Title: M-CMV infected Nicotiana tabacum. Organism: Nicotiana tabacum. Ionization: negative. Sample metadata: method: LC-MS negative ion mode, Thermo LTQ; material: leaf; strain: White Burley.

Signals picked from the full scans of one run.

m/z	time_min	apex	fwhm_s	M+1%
551.3	2.36	1.2e4	2	27
526.0	2.37	9.1e3	2	30
350.2	2.39	5.4e3	2	-
368.0	2.40	1.3e4	2	19
299.2	2.42	1.9e4	2	17
421.1	2.47	9.4e3	2	17
514.9	2.48	1.0e4	3	37
351.2	2.49	4.0e4	3	15
349.2	2.49	6.6e3	2	-
521.1	2.52	6.9e3	2	29
367.1	2.56	5.3e3	2	24
126.2	2.57	1.9e4	2	14
467.2	2.58	2.9e4	2	24
125.2	2.58	5.0e3	3	-
405.1	2.60	7.3e3	2	16
342.2	2.64	1.5e4	2	21
146.0	2.64	5.2e3	45	-
467.2	2.68	7.1e3	2	18
319.1	2.68	6.7e4	2	17
261.2	2.72	6.0e3	2	13
319.1	2.74	5.3e4	2	17
303.1	2.86	9.2e3	2	18
387.1	2.90	1.1e4	3	18
333.1	2.90	7.9e3	2	21
686.3	2.92	4.6e4	2	36
379.2	2.92	6.6e3	2	23
363.2	2.92	6.1e3	2	19
578.1	2.92	5.8e3	3	35
396.4	2.93	3.9e4	3	-
282.0	2.93	8.5e3	3	-
421.2	2.93	8.1e3	2	22
599.6	2.93	6.5e3	3	-
855.0	2.93	6.1e3	4	58
819.1	2.93	5.6e3	2	59
198.1	2.94	1.5e6	2	13
396.9	2.94	1.8e5	2	32
398.9	2.94	1.0e5	2	27
401.0	2.94	3.4e4	2	15
419.2	2.94	1.3e4	2	28
636.2	2.94	1.2e4	2	27
600.2	2.94	1.1e4	2	34
243.9	2.94	1.1e4	2	25
634.2	2.94	1.1e4	2	37
234.0	2.94	9.1e3	2	14
821.0	2.94	7.3e3	2	57
620.2	2.94	6.2e3	2	-
236.0	2.94	5.7e3	2	-
618.3	2.94	5.4e3	2	-
468.0	2.94	8.7e3	2	35
621.2	2.94	5.2e3	4	-
702.3	2.95	1.8e4	2	38
269.1	2.95	7.7e3	2	21
551.3	2.97	9.7e3	2	21
681.0	2.98	2.4e4	2	29
331.1	3.00	8.3e3	2	20
188.9	3.04	1.4e4	2	11
190.9	3.04	9.4e3	2	14
621.1	3.04	7.6e3	3	34
485.2	3.07	8.6e3	2	30
551.2	3.08	1.3e4	3	27
686.3	3.09	3.5e4	2	31
385.2	3.09	1.8e4	2	21
702.4	3.09	8.8e3	2	29
387.1	3.14	3.2e4	2	20
431.0	3.14	1.7e4	2	23
869.4	3.14	6.4e3	2	38
225.1	3.14	5.3e3	2	-
853.3	3.14	5.3e3	2	42
779.2	3.17	1.7e4	3	-
242.1	3.17	4.1e5	2	17
244.0	3.17	3.5e5	2	11
486.8	3.17	7.1e4	2	22
484.8	3.17	3.0e4	2	-
488.8	3.17	2.8e4	2	24
777.9	3.17	2.2e4	2	49
92.2	3.17	8.5e3	27	-
509.1	3.17	7.0e3	2	27
673.4	3.17	6.5e3	3	30
328.0	3.17	5.8e3	2	-
326.0	3.17	5.0e3	3	-
780.0	3.18	1.8e4	3	45
486.2	3.18	1.3e4	2	-
777.3	3.18	8.8e3	2	-
839.4	3.20	5.4e4	2	43
229.2	3.21	1.4e4	2	15
333.0	3.22	5.4e3	2	23
698.3	3.24	1.1e5	2	37
598.1	3.24	1.8e4	3	32
571.1	3.24	9.0e3	6	37
348.8	3.24	5.8e3	2	-
535.3	3.25	8.8e4	3	28
731.1	3.26	8.5e3	2	36
821.3	3.28	5.9e3	2	43
907.2	3.28	5.4e3	2	47
475.2	3.31	1.1e4	2	27
518.9	3.31	5.5e3	3	34
805.4	3.31	5.9e3	2	46
837.2	3.32	1.1e4	5	45
803.1	3.32	7.8e3	3	43
837.5	3.33	7.6e3	3	67
821.3	3.35	1.7e4	2	36
700.4	3.35	6.7e3	2	36
465.1	3.36	6.2e3	2	-
415.2	3.36	5.7e3	3	26
417.3	3.37	5.0e3	2	26
791.3	3.37	1.3e4	2	43
819.3	3.42	9.1e3	2	40
488.5	3.42	5.0e3	5	-
921.1	3.43	7.7e3	3	52
449.3	3.45	1.2e5	3	21
411.1	3.46	6.0e4	2	20
454.8	3.46	5.1e4	2	16
910.9	3.46	1.8e4	3	45
220.9	3.46	1.4e4	2	11
518.1	3.46	9.1e3	2	-
837.3	3.46	7.3e3	2	55
601.1	3.51	8.1e3	2	31
684.4	3.52	1.0e4	2	33
343.2	3.54	5.3e3	2	13
884.4	3.55	5.3e3	2	45
220.9	3.55	5.1e3	2	-
490.4	3.58	1.0e4	3	26
449.3	3.60	6.4e3	2	-
835.3	3.61	1.4e4	2	46
983.3	3.61	9.2e3	6	46
535.3	3.61	6.5e3	3	22
657.3	3.62	7.7e3	2	42
413.2	3.64	1.8e4	2	19
431.3	3.64	8.3e3	2	36
488.4	3.65	6.3e3	2	-
821.3	3.66	2.6e5	2	44
843.3	3.66	8.3e3	2	42
698.4	3.68	1.8e4	2	37
488.5	3.69	7.1e3	3	30
884.4	3.72	8.5e3	2	41
891.1	3.73	4.4e4	2	46
445.2	3.73	8.2e3	2	-
423.2	3.73	6.7e3	2	-
890.5	3.73	5.4e3	4	-
803.4	3.75	1.0e4	3	51
600.3	3.75	5.0e3	2	39
819.3	3.77	1.1e4	3	-
809.3	3.77	9.0e3	3	44
821.3	3.79	1.3e4	3	38
852.4	3.79	5.1e3	2	50
820.4	3.80	6.2e3	6	-
803.4	3.81	1.3e4	2	47
835.4	3.82	3.9e5	2	47
401.2	3.82	1.4e4	4	14
857.3	3.82	8.1e3	2	44
357.2	3.84	6.2e3	2	18
369.1	3.86	1.8e4	2	15
285.2	3.87	6.0e3	3	19
587.1	3.88	1.0e4	2	20
805.4	3.91	6.3e4	3	42
733.2	3.92	9.8e3	2	35
413.2	3.94	1.6e4	2	17
357.2	3.96	1.1e4	2	15
819.3	3.98	4.7e4	2	43
805.4	3.99	1.0e4	2	-
387.3	4.00	1.7e4	2	19
369.3	4.00	7.2e3	3	28
821.4	4.01	1.1e4	4	49
889.1	4.01	8.3e3	2	51
474.4	4.02	5.5e3	3	29
371.2	4.03	8.4e3	2	31
927.4	4.04	8.7e3	3	-
395.3	4.05	5.6e3	2	19
285.2	4.06	1.1e4	2	16
242.2	4.06	3.4e4	2	16
83.0	4.10	6.4e3	137	-
369.2	4.11	6.3e3	3	31
472.4	4.14	1.6e4	6	-
470.4	4.14	1.3e4	3	36
158.2	4.15	1.4e6	2	9
840.7	4.15	8.2e3	2	-
843.5	4.15	5.0e3	2	54
805.4	4.15	1.4e6	2	45
157.4	4.15	2.1e5	3	-
156.4	4.15	4.5e4	2	-
402.5	4.15	4.3e4	3	-
827.4	4.15	1.5e4	4	50
204.1	4.15	6.5e3	3	-
327.4	4.16	2.3e5	2	18
363.1	4.16	1.2e4	2	18
93.0	4.17	2.0e4	298	-
155.2	4.17	1.0e4	2	-
803.4	4.21	3.0e4	5	42
321.2	4.21	5.7e3	2	-
968.1	4.25	5.9e3	2	-
821.4	4.27	2.0e4	3	51
836.4	4.27	1.2e4	3	35
835.4	4.28	2.5e4	2	47
618.4	4.28	1.1e4	3	40
399.2	4.29	7.9e3	2	18
967.3	4.31	1.7e4	3	54
835.4	4.36	5.9e3	2	46
371.2	4.37	8.9e3	2	25
329.3	4.40	2.9e4	2	18
803.4	4.41	2.0e5	2	45
825.3	4.41	9.0e3	3	45
401.3	4.41	7.4e3	2	14
569.0	4.44	7.5e3	2	28
329.3	4.45	1.2e4	2	23
353.3	4.45	5.2e4	2	22
456.4	4.50	8.2e3	2	30
311.2	4.53	2.5e4	2	19
771.4	4.54	5.0e3	2	-
523.1	4.56	6.4e3	2	28
309.2	4.60	1.2e4	2	16
579.4	4.63	7.3e3	2	30
309.2	4.66	1.5e4	2	19
747.3	4.68	1.0e4	2	41
555.3	4.68	6.9e3	2	26
157.1	4.70	1.4e4	3	-
453.3	4.70	1.2e4	2	22
187.1	4.73	5.7e3	3	-
715.1	4.73	1.2e4	2	39
293.2	4.75	2.2e5	2	18
587.0	4.75	1.1e4	2	33
377.0	4.75	1.1e4	2	25
395.3	4.75	5.5e3	2	-
329.2	4.75	5.4e3	2	29
569.0	4.76	1.5e4	2	32
709.5	4.79	1.1e4	2	41
423.3	4.80	6.2e3	2	23
447.3	4.83	1.7e4	2	22
483.1	4.89	1.5e4	2	29
197.1	4.89	1.3e4	2	-
423.3	4.90	6.0e3	2	20
667.5	4.91	8.5e3	6	33
309.3	4.92	1.1e4	3	23
801.3	4.93	5.5e3	2	42
277.3	4.94	1.2e4	2	23
503.4	4.94	7.6e3	3	27
291.2	4.95	1.4e4	2	17
715.2	4.95	6.8e3	2	28
569.3	4.97	5.2e3	2	45
190.3	4.98	4.2e5	2	11
189.4	4.98	9.4e4	1	-
226.2	4.99	1.1e4	2	-
699.1	4.99	6.4e3	2	51
171.2	5.00	8.2e3	3	-
505.4	5.03	1.8e4	2	29
380.6	5.03	1.0e4	2	-
697.0	5.03	1.0e4	2	-
337.2	5.04	4.5e4	2	22
292.1	5.04	7.0e3	2	-
311.3	5.04	5.0e3	5	-
277.3	5.05	1.0e4	2	-
419.3	5.07	7.0e3	2	-
447.3	5.08	2.0e4	2	25
483.2	5.08	8.5e3	2	24
267.3	5.08	6.1e3	3	23
697.0	5.09	1.2e4	2	38
365.3	5.10	6.6e3	3	25
269.3	5.11	1.1e4	2	22
194.1	5.12	6.4e3	2	20
321.2	5.12	5.2e3	2	-
293.2	5.12	5.1e4	2	21
291.3	5.12	2.8e4	2	23
315.4	5.13	1.0e4	2	29
699.1	5.14	2.2e4	2	33
277.2	5.14	1.5e4	2	-
271.3	5.15	6.3e3	2	-
966.6	5.16	1.3e4	4	-
607.1	5.16	5.1e3	2	40
315.4	5.17	1.8e4	2	19
593.2	5.20	1.2e4	2	27
263.3	5.20	7.5e3	3	-
317.3	5.20	5.8e3	2	-
321.2	5.20	3.7e4	2	22
635.1	5.20	2.3e4	3	33
456.7	5.21	2.9e4	2	27
635.3	5.21	1.3e4	4	59
412.4	5.21	5.2e3	1	-
633.2	5.22	9.2e3	3	46
775.5	5.22	5.1e3	2	59
633.1	5.23	7.5e3	4	58
596.5	5.23	7.1e3	1	42
319.2	5.24	1.3e4	2	-
222.4	5.24	6.8e3	2	-
199.2	5.24	6.1e4	2	13
699.1	5.24	1.7e4	1	36
621.1	5.25	4.7e4	2	42
295.4	5.26	2.4e4	3	25
277.3	5.28	3.7e4	2	22
385.4	5.28	9.5e3	2	31
249.3	5.28	2.7e4	2	23
307.3	5.28	8.4e3	2	18
265.2	5.29	1.3e5	2	14
297.3	5.29	6.7e4	3	18
929.0	5.29	6.3e3	2	-
349.1	5.29	6.1e3	2	19
359.1	5.30	1.2e4	2	-
663.1	5.30	8.9e3	2	32
321.3	5.31	2.0e4	2	16
675.3	5.31	6.0e3	2	-
149.1	5.31	5.7e3	10	-
635.1	5.32	2.8e5	2	28
551.2	5.32	1.6e4	2	25
671.2	5.32	7.8e3	2	49
946.9	5.32	7.3e3	2	36
238.4	5.32	6.7e3	2	-
279.4	5.32	6.6e3	2	22
213.2	5.32	1.5e6	2	13
259.1	5.32	6.7e3	2	-
337.2	5.32	5.9e3	2	-
291.4	5.32	5.1e3	4	28
293.3	5.33	1.8e4	2	28
299.3	5.34	2.9e4	2	21
747.6	5.35	5.4e3	13	-
355.1	5.35	5.2e3	4	-
311.3	5.35	1.8e5	2	17
372.9	5.35	4.5e4	2	15
309.3	5.35	1.6e4	2	-
677.2	5.35	1.5e4	2	38
593.2	5.35	1.5e4	2	37
251.4	5.35	5.2e3	4	-
372.3	5.36	8.5e3	3	-
577.4	5.36	7.5e3	2	31
642.7	5.36	6.9e3	3	-
988.7	5.36	6.5e3	3	72
395.0	5.36	6.4e3	2	-
657.4	5.38	2.6e4	2	27
321.3	5.38	7.0e3	2	-
421.4	5.38	6.1e3	2	-
235.4	5.38	5.5e3	2	-
254.5	5.38	2.0e6	2	16
253.8	5.38	7.4e5	1	-
252.8	5.38	1.2e5	2	-
509.4	5.38	3.6e4	2	-
508.4	5.38	1.6e4	3	-
353.4	5.38	1.1e4	2	-
300.3	5.38	8.5e3	2	-
745.6	5.38	5.7e3	7	-
507.5	5.38	5.4e3	2	-
647.3	5.39	3.2e4	2	29
913.4	5.39	2.2e4	12	49
655.6	5.39	1.1e4	2	-
505.4	5.39	1.0e4	2	37
753.4	5.39	7.9e3	12	-
92.2	5.39	6.4e3	10	-
871.4	5.39	5.8e3	2	-
227.3	5.40	1.4e5	2	15
873.3	5.40	1.2e4	6	-
653.5	5.40	6.5e3	3	-
277.3	5.41	4.0e5	2	19
691.5	5.41	7.7e3	5	32
397.4	5.41	7.4e3	2	-
669.6	5.41	1.4e4	4	-
635.0	5.41	6.0e3	3	-
325.3	5.42	2.3e5	2	23
386.9	5.42	3.9e4	2	25
656.8	5.42	1.5e4	2	35
386.1	5.42	9.6e3	2	-
409.2	5.42	5.3e3	2	-
293.3	5.43	2.7e4	2	17
221.3	5.43	1.0e4	2	22
925.4	5.43	7.7e3	2	-
485.4	5.43	7.6e3	2	-
373.4	5.43	5.1e3	4	-
721.6	5.43	5.1e3	9	-
379.5	5.43	5.2e3	2	-
301.4	5.44	3.3e4	2	22
952.9	5.44	9.4e3	3	-
244.3	5.44	6.6e3	3	25
253.3	5.45	6.8e4	2	-
957.4	5.45	8.0e3	10	-
455.6	5.46	5.0e5	2	32
485.3	5.46	2.4e4	2	18
271.4	5.46	2.0e4	2	23
787.4	5.46	1.7e4	2	44
433.5	5.46	1.1e4	2	30
270.5	5.46	9.0e3	2	-
801.2	5.46	7.1e3	2	-
901.1	5.46	6.5e3	2	-
653.5	5.46	5.8e3	2	-
297.4	5.46	8.9e3	2	-
507.5	5.46	5.6e3	2	-
481.4	5.47	8.6e4	2	36
241.3	5.47	5.7e4	2	25
157.2	5.47	7.5e3	5	-
550.7	5.47	5.0e3	7	-
935.4	5.48	2.4e5	7	51
279.3	5.48	1.9e5	2	19
339.4	5.48	8.6e4	2	25
400.1	5.48	6.2e3	4	-
670.9	5.48	6.1e3	2	-
400.9	5.49	1.9e4	2	23
269.4	5.49	1.2e4	7	-
386.9	5.49	7.1e3	3	-
253.3	5.50	3.5e4	2	-
873.0	5.50	9.1e3	3	-
555.5	5.50	8.1e3	3	30
337.5	5.50	6.4e3	2	-
495.5	5.50	5.9e3	2	-
343.3	5.50	5.3e3	3	-
709.6	5.51	1.3e4	10	50
291.4	5.51	6.1e3	3	-
